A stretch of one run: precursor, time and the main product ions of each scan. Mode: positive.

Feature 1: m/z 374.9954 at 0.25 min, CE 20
DOMINANT, >50%: 191.0068 195.0997 284.9577 285.9824 288.7436.

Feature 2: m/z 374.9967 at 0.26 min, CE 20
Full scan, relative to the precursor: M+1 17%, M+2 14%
DOMINANT, >50%: 117.0359 127.0231 132.0574 198.9663 301.1090. MAJOR, 20-50%: 145.0233 174.0678 177.0562 235.1260 301.9765.

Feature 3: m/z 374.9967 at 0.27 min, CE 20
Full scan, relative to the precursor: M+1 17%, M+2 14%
DOMINANT, >50%: 131.0063 198.9231 257.1437 279.0127. MAJOR, 20-50%: 122.9990 145.0311 169.0707 178.0592 285.9857 301.9899.

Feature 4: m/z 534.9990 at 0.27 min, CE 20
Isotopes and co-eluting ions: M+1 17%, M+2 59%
DOMINANT, >50%: 113.0418. MAJOR, 20-50%: 198.9694 219.0547 444.9816 447.0121 535.0040. MINOR, 5-20%: 101.0358 158.9969 358.9805 446.9808.

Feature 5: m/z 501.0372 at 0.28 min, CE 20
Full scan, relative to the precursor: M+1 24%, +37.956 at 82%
DOMINANT, >50%: 113.0411. MAJOR, 20-50%: 142.9981 161.0095 163.0248. MINOR, 5-20%: 111.0289 112.0355 129.0347 158.9924 160.0040 174.9696.

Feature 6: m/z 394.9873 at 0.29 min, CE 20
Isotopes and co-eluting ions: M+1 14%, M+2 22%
DOMINANT, >50%: 112.0340. MAJOR, 20-50%: 114.0412 123.0443 131.0021 145.9602 156.0250 159.9937 169.0103 216.9729 218.9718.

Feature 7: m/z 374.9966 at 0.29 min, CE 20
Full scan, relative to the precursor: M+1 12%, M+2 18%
DOMINANT, >50%: 100.0263 112.0297 113.0426 130.0389. MAJOR, 20-50%: 114.0424 131.0560 156.9689 216.9726 272.9795 280.0890.

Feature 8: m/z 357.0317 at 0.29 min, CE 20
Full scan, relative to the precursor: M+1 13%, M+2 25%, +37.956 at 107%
DOMINANT, >50%: 113.0446 142.9990. MAJOR, 20-50%: 101.0420 107.0774 114.0451 129.0388 144.0096 161.0070. MINOR, 5-20%: 102.0431 111.0300.

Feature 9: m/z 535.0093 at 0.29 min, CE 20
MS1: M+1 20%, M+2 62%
DOMINANT, >50%: 113.0425 185.0385. MAJOR, 20-50%: 358.9650 372.1973 444.9792 446.9946. MINOR, 5-20%: 112.0373 113.0312 129.0408 232.9528.

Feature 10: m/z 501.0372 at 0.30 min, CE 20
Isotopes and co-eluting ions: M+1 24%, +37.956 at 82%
DOMINANT, >50%: 113.0419. MAJOR, 20-50%: 111.0257 112.0350 142.9987 158.9923 163.0257. MINOR, 5-20%: 145.0181 161.0109 174.9721 321.0053.

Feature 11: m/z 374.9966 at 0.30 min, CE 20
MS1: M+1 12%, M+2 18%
DOMINANT, >50%: 102.0441 113.0396. MAJOR, 20-50%: 115.0359 127.0209 127.9666 130.0440 194.9989 216.9727 219.0488 221.0474.

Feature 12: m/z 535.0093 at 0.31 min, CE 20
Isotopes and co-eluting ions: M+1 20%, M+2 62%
DOMINANT, >50%: 113.0413. MAJOR, 20-50%: 111.0290 113.0464. MINOR, 5-20%: 115.0435 129.0350 129.0415 142.9964 161.0065 283.9999 444.9898.

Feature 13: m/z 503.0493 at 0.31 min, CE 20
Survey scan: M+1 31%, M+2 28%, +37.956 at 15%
DOMINANT, >50%: 113.0420. MINOR, 5-20%: 101.0381 111.0264 112.0325 114.0457 129.0379 145.0132 161.0076 163.0284 323.0147.

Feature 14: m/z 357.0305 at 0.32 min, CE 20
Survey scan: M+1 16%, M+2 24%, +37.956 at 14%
DOMINANT, >50%: 113.0402 142.9986. MAJOR, 20-50%: 101.0414 161.0142. MINOR, 5-20%: 100.0286 112.0342 122.9963 130.0449 133.0174 143.9963.

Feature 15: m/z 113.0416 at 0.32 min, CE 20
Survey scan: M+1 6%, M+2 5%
DOMINANT, >50%: 113.0440. MAJOR, 20-50%: 113.0373.

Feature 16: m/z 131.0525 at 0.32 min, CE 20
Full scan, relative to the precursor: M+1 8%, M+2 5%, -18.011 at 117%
DOMINANT, >50%: 113.0397 113.0494.

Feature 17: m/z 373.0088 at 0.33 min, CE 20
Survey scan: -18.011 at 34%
DOMINANT, >50%: 113.0395. MAJOR, 20-50%: 129.0377. MINOR, 5-20%: 101.0430 112.0349 114.0486 125.0616 130.0428 144.0053 145.0112 145.0313.

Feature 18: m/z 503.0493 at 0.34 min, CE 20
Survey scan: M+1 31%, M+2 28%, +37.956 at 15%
DOMINANT, >50%: 113.0412. MINOR, 5-20%: 112.0291 114.0453 129.0387 142.9987 145.0118 158.9922 163.0072 163.0244 323.0225.

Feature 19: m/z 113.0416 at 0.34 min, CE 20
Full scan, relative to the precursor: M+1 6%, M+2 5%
DOMINANT, >50%: 113.0428.

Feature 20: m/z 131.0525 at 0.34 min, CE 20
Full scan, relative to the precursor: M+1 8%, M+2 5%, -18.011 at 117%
DOMINANT, >50%: 100.0273 131.0538. MAJOR, 20-50%: 113.0418.

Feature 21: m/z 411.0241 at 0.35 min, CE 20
DOMINANT, >50%: 113.0415. MAJOR, 20-50%: 111.0268 114.0435. MINOR, 5-20%: 112.0339 113.0883 113.1234 142.9925 142.9988 165.0399 192.9828.

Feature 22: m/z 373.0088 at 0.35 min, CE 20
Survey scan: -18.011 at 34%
DOMINANT, >50%: 101.0445 113.0418 145.0161. MAJOR, 20-50%: 112.0303 133.0160. MINOR, 5-20%: 114.0487 130.0452 130.1304 142.9953 219.0504.

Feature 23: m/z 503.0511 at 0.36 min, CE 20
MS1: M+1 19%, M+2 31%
DOMINANT, >50%: 113.0400. MINOR, 5-20%: 112.0321 114.0479 129.0304 142.9949 145.0137 158.9960 163.0246 235.0208 323.0246.

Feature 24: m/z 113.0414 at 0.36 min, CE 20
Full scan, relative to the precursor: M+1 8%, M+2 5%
DOMINANT, >50%: 113.0363.

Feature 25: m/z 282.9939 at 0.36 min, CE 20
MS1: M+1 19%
DOMINANT, >50%: 112.0312 113.0423. MAJOR, 20-50%: 111.0266 112.0385 128.0264. MINOR, 5-20%: 101.0428 142.9928 145.0143 158.9923 175.9782.

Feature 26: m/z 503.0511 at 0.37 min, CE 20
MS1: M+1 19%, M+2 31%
DOMINANT, >50%: 113.0412. MAJOR, 20-50%: 163.0262. MINOR, 5-20%: 106.9705 111.0268 129.0365 142.9970 145.0124 158.9912 323.0107 323.0297.

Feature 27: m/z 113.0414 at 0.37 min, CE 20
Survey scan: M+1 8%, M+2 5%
DOMINANT, >50%: 113.0386.

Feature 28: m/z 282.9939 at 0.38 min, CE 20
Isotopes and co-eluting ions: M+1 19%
DOMINANT, >50%: 111.0247 112.0346 113.0421. MAJOR, 20-50%: 112.0270 128.0282. MINOR, 5-20%: 101.0444 127.0171 129.0354 142.9929 176.9882.

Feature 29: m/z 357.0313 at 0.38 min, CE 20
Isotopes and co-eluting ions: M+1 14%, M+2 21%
DOMINANT, >50%: 113.0319 143.0004. MAJOR, 20-50%: 101.0426 112.0324 113.0428 129.0371 142.9883. MINOR, 5-20%: 115.0446 163.0153 310.8466.

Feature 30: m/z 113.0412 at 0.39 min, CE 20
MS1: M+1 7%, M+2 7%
DOMINANT, >50%: 113.0363 113.0444.

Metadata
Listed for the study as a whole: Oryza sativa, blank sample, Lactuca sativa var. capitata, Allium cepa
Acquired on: Waters Xevo G2 Q-Tof
This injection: growth med: soil (promix and vermiculite); organism: Allium cepa; cultivar: Fresh red
Data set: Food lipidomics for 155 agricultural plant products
